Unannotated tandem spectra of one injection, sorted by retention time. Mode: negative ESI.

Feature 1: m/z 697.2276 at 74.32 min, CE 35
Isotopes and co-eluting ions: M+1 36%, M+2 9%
255.006 (73) | 298.095 (65) | 311.371 (69) | 323.334 (45) | 325.015 (47)
340.144 (59) | 341.227 (182) | 395.065 (130) | 409.385 (75) | 443.439 (91)
457.325 (161) | 489.423 (96) | 501.286 (999) | 519.314 (45) | 521.306 (527)
537.517 (48) | 551.097 (127) | 613.361 (73) | 647.865 (85) | 653.518 (50)
665.338 (129) | 679.256 (78)

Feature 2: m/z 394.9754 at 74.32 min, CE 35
311.343 (86) | 331.000 (999) | 349.282 (51)

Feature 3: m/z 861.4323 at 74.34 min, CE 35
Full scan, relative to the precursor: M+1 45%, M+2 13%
323.274 (759) | 543.348 (680) | 577.413 (145) | 583.245 (492) | 586.993 (217)
591.140 (230) | 601.349 (309) | 614.330 (270) | 643.521 (156) | 660.363 (241)
674.929 (225) | 694.582 (183) | 781.221 (176) | 782.577 (223) | 801.051 (253)
816.240 (636) | 817.870 (999) | 826.271 (216) | 832.306 (185) | 844.109 (247)
844.766 (189) | 847.082 (199)

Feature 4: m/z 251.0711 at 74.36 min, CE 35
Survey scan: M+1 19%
116.926 (80) | 134.905 (152) | 139.108 (65) | 153.103 (66) | 161.095 (63)
165.097 (58) | 179.103 (98) | 183.136 (154) | 189.164 (120) | 195.149 (116)
206.094 (563) | 207.152 (989) | 208.178 (348) | 220.077 (202) | 221.030 (270)
222.083 (567) | 223.204 (999) | 231.222 (60) | 233.024 (335)

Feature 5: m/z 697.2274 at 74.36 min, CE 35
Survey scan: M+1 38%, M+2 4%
237.228 (68) | 255.271 (67) | 309.117 (48) | 311.170 (115) | 341.192 (114)
355.295 (47) | 395.138 (222) | 417.179 (87) | 457.236 (117) | 489.292 (57)
501.311 (999) | 503.143 (206) | 515.233 (56) | 521.302 (599) | 537.170 (55)
551.138 (221) | 609.270 (80) | 653.411 (75) | 679.132 (110)

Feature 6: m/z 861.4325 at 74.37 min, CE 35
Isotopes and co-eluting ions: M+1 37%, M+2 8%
313.243 (464) | 401.964 (110) | 461.346 (136) | 546.419 (433) | 581.291 (192)
698.816 (372) | 708.706 (68) | 720.368 (861) | 749.865 (293) | 754.651 (234)
781.203 (275) | 804.638 (275) | 816.638 (533) | 817.724 (939) | 819.167 (831)
820.685 (325) | 821.843 (572) | 824.831 (153) | 826.508 (138) | 830.318 (184)
842.841 (145) | 843.832 (999)

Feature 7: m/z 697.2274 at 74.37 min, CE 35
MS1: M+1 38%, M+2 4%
297.122 (89) | 311.040 (93) | 323.130 (116) | 341.373 (97) | 351.232 (89)
395.249 (283) | 409.401 (87) | 457.178 (78) | 489.331 (110) | 501.193 (999)
502.343 (541) | 503.399 (75) | 504.188 (105) | 519.307 (68) | 521.265 (577)
522.293 (297) | 551.242 (168) | 573.750 (73) | 651.426 (132) | 652.764 (108)
654.321 (117) | 680.226 (70)

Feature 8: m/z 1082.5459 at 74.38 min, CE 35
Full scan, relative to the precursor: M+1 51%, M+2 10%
305.873 (130) | 505.555 (180) | 762.435 (473) | 775.151 (294) | 792.137 (415)
920.524 (999) | 962.351 (751) | 972.749 (262) | 994.877 (472) | 1036.673 (131)
1046.195 (404) | 1066.943 (791)

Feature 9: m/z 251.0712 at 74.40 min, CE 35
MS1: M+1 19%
123.970 (58) | 140.060 (40) | 148.908 (48) | 150.930 (45) | 167.176 (42)
173.909 (40) | 178.015 (104) | 179.135 (94) | 194.020 (60) | 195.096 (84)
206.131 (133) | 207.070 (689) | 208.086 (466) | 209.029 (257) | 222.123 (413)
223.063 (999) | 223.945 (116) | 232.963 (190)

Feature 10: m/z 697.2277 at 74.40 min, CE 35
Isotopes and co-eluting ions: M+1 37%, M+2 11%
256.289 (71) | 339.332 (56) | 341.085 (328) | 351.341 (59) | 395.184 (170)
396.312 (76) | 417.143 (54) | 446.262 (55) | 457.359 (132) | 474.428 (72)
489.324 (97) | 501.197 (999) | 502.292 (562) | 519.313 (108) | 521.321 (481)
522.363 (229) | 551.449 (62) | 552.278 (63) | 651.437 (93) | 654.716 (87)
679.433 (72) | 680.094 (62)

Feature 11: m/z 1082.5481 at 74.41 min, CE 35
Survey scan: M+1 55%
306.205 (143) | 506.092 (55) | 586.636 (208) | 867.201 (105) | 916.244 (233)
951.445 (263) | 994.597 (172) | 1008.401 (396) | 1021.248 (439) | 1036.434 (50)
1064.511 (999)

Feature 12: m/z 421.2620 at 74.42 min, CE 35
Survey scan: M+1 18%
132.887 (57) | 178.849 (70) | 241.021 (77) | 289.216 (57) | 297.331 (88)
325.405 (279) | 332.133 (51) | 337.220 (140) | 339.373 (521) | 341.406 (54)
343.195 (216) | 347.924 (59) | 355.167 (54) | 357.412 (999) | 359.668 (57)
375.131 (654) | 375.948 (52) | 376.856 (48) | 385.320 (120) | 403.315 (301)
404.176 (93) | 415.366 (61)

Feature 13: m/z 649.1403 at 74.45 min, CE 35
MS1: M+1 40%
341.240 (50) | 604.357 (354) | 606.323 (999) | 626.911 (74) | 631.594 (100)
632.479 (236) | 644.869 (101)

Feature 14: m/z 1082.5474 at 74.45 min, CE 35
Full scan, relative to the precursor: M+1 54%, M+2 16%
306.011 (126) | 353.149 (81) | 513.257 (50) | 537.347 (455) | 723.465 (91)
849.825 (92) | 869.441 (69) | 871.335 (73) | 897.651 (231) | 905.215 (259)
907.592 (344) | 945.430 (98) | 991.628 (94) | 1023.052 (201) | 1025.524 (50)
1035.333 (122) | 1038.072 (249) | 1047.348 (364) | 1051.480 (74) | 1053.424 (665)
1065.376 (999) | 1074.074 (212)

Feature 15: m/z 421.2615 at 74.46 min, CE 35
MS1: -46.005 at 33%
212.949 (60) | 241.194 (93) | 249.243 (92) | 295.162 (99) | 325.384 (333)
339.406 (316) | 340.714 (100) | 349.033 (44) | 357.410 (999) | 359.216 (95)
375.287 (409) | 403.346 (332)

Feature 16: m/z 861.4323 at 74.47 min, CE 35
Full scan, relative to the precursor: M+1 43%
479.343 (215) | 521.241 (117) | 537.516 (152) | 551.317 (187) | 563.392 (53)
624.194 (50) | 637.174 (105) | 657.524 (999) | 717.535 (86) | 738.420 (111)
759.130 (210) | 763.501 (207) | 766.991 (57) | 769.612 (151) | 773.519 (500)
802.305 (98) | 813.521 (541) | 817.440 (337) | 845.456 (49)

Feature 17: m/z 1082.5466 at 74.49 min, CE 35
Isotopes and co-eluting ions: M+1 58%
323.205 (82) | 353.317 (315) | 360.167 (185) | 612.409 (139) | 677.325 (161)
691.229 (238) | 757.733 (465) | 759.451 (111) | 772.962 (93) | 863.747 (230)
907.584 (602) | 977.390 (87) | 1023.676 (70) | 1026.865 (424) | 1031.474 (215)
1035.242 (134) | 1047.147 (252) | 1053.075 (352) | 1053.709 (179) | 1062.295 (151)
1065.392 (999) | 1066.064 (105)

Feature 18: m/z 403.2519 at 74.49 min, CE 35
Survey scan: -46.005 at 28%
170.925 (82) | 221.099 (47) | 230.911 (66) | 313.272 (50) | 339.344 (561)
357.130 (999) | 384.713 (70) | 385.345 (246) | 387.826 (139) | 388.993 (44)
399.029 (45)

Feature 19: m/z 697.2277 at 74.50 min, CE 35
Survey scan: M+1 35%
256.002 (95) | 340.828 (323) | 342.305 (98) | 354.154 (95) | 395.436 (141)
396.166 (237) | 490.266 (151) | 501.323 (357) | 502.259 (999) | 503.362 (197)
521.305 (233) | 522.327 (159) | 523.538 (103) | 539.161 (115) | 553.235 (109)
623.058 (96) | 654.784 (129) | 655.489 (115) | 663.305 (95) | 680.546 (149)
681.430 (172) | 682.707 (91)

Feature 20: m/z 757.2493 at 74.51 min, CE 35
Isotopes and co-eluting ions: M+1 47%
312.179 (150) | 341.307 (119) | 383.136 (193) | 385.395 (99) | 444.329 (84)
447.386 (176) | 531.276 (999) | 535.218 (140) | 537.356 (95) | 549.189 (206)
563.330 (338) | 567.292 (80) | 581.162 (963) | 613.404 (77) | 636.569 (87)
640.928 (153) | 643.278 (90) | 713.357 (175) | 716.210 (122) | 727.419 (226)
738.772 (288) | 739.665 (507)

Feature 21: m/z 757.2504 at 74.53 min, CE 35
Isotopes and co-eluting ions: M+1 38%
297.286 (230) | 305.349 (106) | 324.020 (197) | 383.359 (232) | 401.384 (394)
444.286 (132) | 514.274 (107) | 531.269 (640) | 543.565 (140) | 545.090 (105)
549.352 (418) | 563.213 (375) | 565.683 (98) | 567.544 (516) | 581.306 (955)
585.128 (229) | 681.245 (139) | 689.532 (144) | 711.334 (254) | 713.626 (413)
720.285 (123) | 739.161 (999)

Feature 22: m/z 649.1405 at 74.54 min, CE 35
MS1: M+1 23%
257.243 (186) | 313.010 (71) | 341.340 (115) | 357.116 (80) | 459.506 (117)
472.102 (90) | 506.460 (134) | 552.096 (55) | 566.148 (202) | 567.486 (281)
568.293 (86) | 569.714 (89) | 586.507 (92) | 587.256 (97) | 588.221 (132)
602.315 (55) | 603.411 (97) | 604.516 (66) | 605.401 (120) | 606.369 (999)
613.730 (62) | 631.684 (193)

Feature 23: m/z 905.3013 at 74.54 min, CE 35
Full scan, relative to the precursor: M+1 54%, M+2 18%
353.248 (74) | 857.160 (78) | 875.243 (517) | 886.412 (73) | 887.346 (999)

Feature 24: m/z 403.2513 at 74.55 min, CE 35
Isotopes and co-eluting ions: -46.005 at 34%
231.198 (57) | 339.272 (422) | 357.232 (999) | 385.344 (84)

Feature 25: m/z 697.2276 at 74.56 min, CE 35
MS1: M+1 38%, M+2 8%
279.160 (145) | 311.083 (222) | 341.173 (456) | 343.111 (166) | 395.457 (418)
446.463 (177) | 490.828 (301) | 501.043 (189) | 502.379 (984) | 503.327 (367)
519.112 (177) | 520.474 (297) | 522.353 (999) | 523.316 (394) | 557.383 (216)
585.129 (187) | 624.279 (169) | 653.195 (148) | 654.884 (217) | 655.539 (142)
680.226 (258) | 681.401 (141)

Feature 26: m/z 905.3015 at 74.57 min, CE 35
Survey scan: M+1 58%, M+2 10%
353.331 (42) | 875.315 (506) | 887.313 (999)

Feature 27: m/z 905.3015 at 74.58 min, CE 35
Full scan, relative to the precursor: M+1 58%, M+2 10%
265.863 (43) | 353.179 (83) | 515.239 (46) | 751.196 (102) | 854.080 (41)
859.151 (85) | 870.525 (43) | 875.179 (86) | 875.783 (162) | 876.383 (705)
887.469 (651) | 888.245 (999) | 888.927 (47)

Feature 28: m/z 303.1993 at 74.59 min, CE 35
285.208 (999)

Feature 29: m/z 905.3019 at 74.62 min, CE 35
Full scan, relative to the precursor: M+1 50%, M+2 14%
353.333 (96) | 354.222 (47) | 519.534 (56) | 531.193 (46) | 712.508 (57)
875.228 (227) | 876.342 (595) | 887.167 (619) | 888.352 (999)

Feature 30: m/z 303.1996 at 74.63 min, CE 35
285.298 (999)

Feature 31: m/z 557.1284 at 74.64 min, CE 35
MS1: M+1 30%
332.805 (44) | 380.850 (51) | 471.469 (98) | 513.237 (999) | 538.410 (56)
539.222 (91)

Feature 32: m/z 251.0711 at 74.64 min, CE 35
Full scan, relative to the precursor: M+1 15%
151.189 (115) | 161.970 (353) | 181.013 (426) | 189.903 (110) | 204.062 (107)
208.149 (999) | 210.037 (89) | 216.041 (164) | 223.023 (261) | 234.245 (169)
235.077 (453) | 236.897 (137)

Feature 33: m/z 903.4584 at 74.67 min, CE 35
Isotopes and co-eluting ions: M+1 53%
294.296 (64) | 513.502 (195) | 545.383 (181) | 561.155 (44) | 562.963 (78)
648.597 (102) | 681.334 (247) | 708.939 (320) | 745.491 (107) | 784.727 (103)
815.286 (92) | 817.466 (183) | 819.320 (58) | 823.925 (230) | 840.443 (361)
859.580 (142) | 876.620 (220) | 880.449 (153) | 885.356 (999) | 886.259 (229)

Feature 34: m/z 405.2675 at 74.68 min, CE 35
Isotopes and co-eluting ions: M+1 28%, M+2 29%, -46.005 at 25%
341.326 (181) | 359.235 (999) | 387.349 (183)

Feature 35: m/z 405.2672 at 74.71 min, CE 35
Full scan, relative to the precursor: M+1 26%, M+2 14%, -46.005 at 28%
341.398 (249) | 359.265 (999) | 387.107 (120)

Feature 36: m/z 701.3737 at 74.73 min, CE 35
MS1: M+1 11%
275.052 (178) | 285.264 (119) | 296.985 (150) | 401.146 (212) | 407.111 (324)
409.188 (153) | 443.134 (103) | 521.317 (225) | 543.427 (193) | 604.924 (345)
606.749 (241) | 616.715 (108) | 625.391 (163) | 639.409 (166) | 651.811 (202)
655.098 (999) | 656.956 (337) | 663.040 (271) | 664.102 (304) | 670.890 (107)
685.645 (117) | 691.914 (440)

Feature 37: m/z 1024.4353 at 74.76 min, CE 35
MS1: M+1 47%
399.050 (106) | 499.142 (45) | 506.508 (115) | 524.266 (112) | 579.518 (130)
597.251 (999) | 686.407 (456) | 800.802 (79) | 844.576 (73) | 862.640 (64)
1006.712 (56)

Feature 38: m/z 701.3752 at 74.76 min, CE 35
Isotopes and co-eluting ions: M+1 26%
253.035 (51) | 317.020 (56) | 400.409 (56) | 431.294 (71) | 477.191 (86)
511.256 (58) | 513.068 (60) | 537.201 (67) | 564.645 (62) | 584.928 (59)
586.577 (50) | 597.670 (55) | 605.061 (79) | 638.504 (107) | 655.119 (999)
655.772 (78) | 656.674 (92) | 657.996 (46) | 665.407 (182) | 673.679 (79)
681.236 (70) | 685.542 (136)

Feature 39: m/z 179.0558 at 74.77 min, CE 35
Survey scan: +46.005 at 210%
88.964 (128) | 98.985 (48) | 118.917 (105) | 134.979 (80) | 137.109 (88)
141.101 (126) | 142.969 (114) | 151.023 (98) | 158.957 (169) | 161.019 (999)
164.013 (371)

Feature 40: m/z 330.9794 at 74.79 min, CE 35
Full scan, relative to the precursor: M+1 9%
181.083 (49) | 285.078 (212) | 312.339 (94) | 313.344 (999)

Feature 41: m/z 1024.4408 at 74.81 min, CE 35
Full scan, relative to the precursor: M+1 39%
355.272 (134) | 373.177 (96) | 399.180 (81) | 417.298 (81) | 506.530 (310)
524.316 (59) | 579.200 (310) | 597.192 (999) | 686.516 (745) | 756.637 (47)
800.661 (304) | 815.986 (48) | 844.640 (158) | 862.375 (54) | 887.371 (72)
926.716 (74) | 974.786 (48) | 980.389 (58) | 1005.965 (106)

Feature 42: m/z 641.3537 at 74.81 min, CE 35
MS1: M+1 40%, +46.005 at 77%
545.320 (68) | 565.235 (48) | 595.155 (55) | 597.285 (76) | 609.398 (75)
623.392 (999)

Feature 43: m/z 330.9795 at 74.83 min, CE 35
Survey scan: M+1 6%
180.865 (88) | 234.910 (50) | 285.125 (154) | 313.378 (999) | 315.287 (52)

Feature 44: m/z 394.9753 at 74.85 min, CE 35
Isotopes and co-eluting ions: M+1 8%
331.037 (999)

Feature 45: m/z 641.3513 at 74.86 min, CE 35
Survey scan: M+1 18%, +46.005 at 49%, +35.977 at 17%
565.455 (50) | 597.258 (74) | 609.179 (110) | 623.450 (999)

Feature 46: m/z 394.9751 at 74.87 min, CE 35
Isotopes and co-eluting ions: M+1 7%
330.990 (999)

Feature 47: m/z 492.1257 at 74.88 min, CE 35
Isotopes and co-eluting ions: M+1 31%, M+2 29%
445.396 (82) | 454.229 (506) | 455.333 (299) | 456.288 (999)

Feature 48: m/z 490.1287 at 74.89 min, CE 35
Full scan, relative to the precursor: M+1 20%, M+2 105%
454.273 (999)

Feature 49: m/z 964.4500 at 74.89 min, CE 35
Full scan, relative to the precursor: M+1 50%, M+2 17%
308.313 (65) | 352.295 (41) | 372.417 (48) | 408.331 (81) | 452.253 (53)
476.366 (40) | 526.268 (42) | 670.494 (77) | 688.619 (61) | 714.661 (54)
732.316 (62) | 802.513 (102) | 820.530 (165) | 833.374 (44) | 838.199 (54)
845.654 (147) | 847.714 (49) | 877.609 (152) | 902.489 (542) | 920.527 (999)
945.902 (61) | 946.580 (908)

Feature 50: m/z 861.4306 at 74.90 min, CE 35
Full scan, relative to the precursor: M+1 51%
429.347 (271) | 486.341 (313) | 585.314 (117) | 605.181 (200) | 609.630 (339)
625.320 (999) | 665.317 (370) | 691.357 (195) | 693.685 (466) | 722.537 (146)
736.933 (189) | 770.687 (116) | 776.953 (264) | 789.406 (238) | 803.193 (239)
814.685 (376) | 815.484 (252) | 816.608 (730) | 818.253 (175) | 819.319 (298)
838.919 (294) | 843.802 (249)

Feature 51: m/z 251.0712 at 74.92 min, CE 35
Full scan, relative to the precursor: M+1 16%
148.941 (59) | 163.029 (41) | 192.113 (60) | 207.139 (999) | 208.077 (335)
209.129 (150) | 215.041 (59) | 222.167 (68) | 223.068 (594) | 224.186 (55)
233.175 (241) | 234.829 (53) | 235.891 (45)

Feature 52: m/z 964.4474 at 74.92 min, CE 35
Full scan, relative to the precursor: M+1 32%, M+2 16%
390.194 (67) | 458.333 (59) | 732.444 (69) | 802.315 (54) | 820.554 (103)
838.415 (56) | 845.686 (93) | 871.575 (53) | 877.043 (94) | 877.708 (97)
902.516 (263) | 920.553 (625) | 946.524 (999)

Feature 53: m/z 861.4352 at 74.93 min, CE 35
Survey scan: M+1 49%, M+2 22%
306.287 (319) | 324.991 (222) | 471.397 (89) | 528.171 (211) | 541.530 (190)
548.192 (174) | 606.204 (99) | 614.240 (367) | 633.447 (255) | 640.831 (444)
685.643 (418) | 691.186 (157) | 730.613 (136) | 735.598 (87) | 745.018 (77)
763.255 (334) | 765.659 (717) | 767.261 (313) | 771.749 (187) | 799.809 (295)
815.907 (377) | 843.390 (999)

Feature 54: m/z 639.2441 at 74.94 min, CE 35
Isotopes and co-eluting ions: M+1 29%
531.112 (116) | 563.333 (848) | 595.315 (642) | 607.316 (999)

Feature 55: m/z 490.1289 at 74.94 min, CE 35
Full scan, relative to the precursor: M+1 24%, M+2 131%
454.265 (999)

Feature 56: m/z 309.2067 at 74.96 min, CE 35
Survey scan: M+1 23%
171.094 (167) | 201.157 (68) | 273.268 (62) | 291.229 (999)

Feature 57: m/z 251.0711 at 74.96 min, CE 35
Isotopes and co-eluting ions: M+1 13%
105.045 (44) | 134.919 (44) | 162.823 (41) | 165.058 (73) | 179.144 (77)
180.185 (55) | 205.117 (79) | 206.152 (42) | 207.115 (999) | 207.941 (108)
209.135 (224) | 221.089 (53) | 221.878 (50) | 223.176 (538) | 224.275 (76)
233.117 (182)

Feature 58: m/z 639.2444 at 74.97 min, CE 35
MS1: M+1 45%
519.504 (43) | 531.104 (81) | 563.326 (825) | 595.284 (720) | 607.327 (999)

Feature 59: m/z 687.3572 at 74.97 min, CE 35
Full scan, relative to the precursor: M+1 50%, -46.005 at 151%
306.255 (224) | 357.094 (291) | 417.041 (211) | 451.253 (999) | 460.306 (411)
473.348 (213) | 499.387 (207) | 544.669 (197) | 567.306 (185) | 575.614 (471)
577.309 (181) | 603.886 (184) | 607.268 (250) | 611.376 (187) | 641.219 (350)
641.848 (380) | 642.452 (257) | 643.393 (507) | 655.206 (649) | 659.412 (333)
666.165 (205) | 669.015 (325)

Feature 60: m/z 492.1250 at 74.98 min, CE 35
309.279 (62) | 445.546 (94) | 454.218 (416) | 455.222 (369) | 456.305 (999)

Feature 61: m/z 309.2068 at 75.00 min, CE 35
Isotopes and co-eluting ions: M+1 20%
171.058 (179) | 201.164 (56) | 273.286 (45) | 291.279 (999)

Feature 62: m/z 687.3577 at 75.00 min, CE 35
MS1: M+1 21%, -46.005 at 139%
227.126 (129) | 347.144 (165) | 410.817 (642) | 489.778 (583) | 503.174 (192)
542.368 (260) | 557.296 (255) | 563.572 (244) | 587.588 (350) | 593.215 (370)
597.402 (229) | 617.984 (201) | 627.477 (131) | 629.312 (173) | 640.971 (696)
643.108 (412) | 655.335 (999) | 657.364 (252) | 664.706 (465) | 666.427 (381)
669.213 (909) | 670.845 (331)

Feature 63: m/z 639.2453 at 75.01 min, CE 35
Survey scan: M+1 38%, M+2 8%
563.443 (443) | 564.451 (771) | 595.399 (380) | 596.474 (620) | 607.339 (566)
608.394 (999)

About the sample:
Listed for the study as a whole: Petroselinum crispum, blank sample
Instrument: LTQ-FT (Thermo Fisher Scientific)
This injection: cultivar: Paramount; organism: Petroselinum crispum; treatment: cultivation shelf grown
Data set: LC-MS analysis of parsley
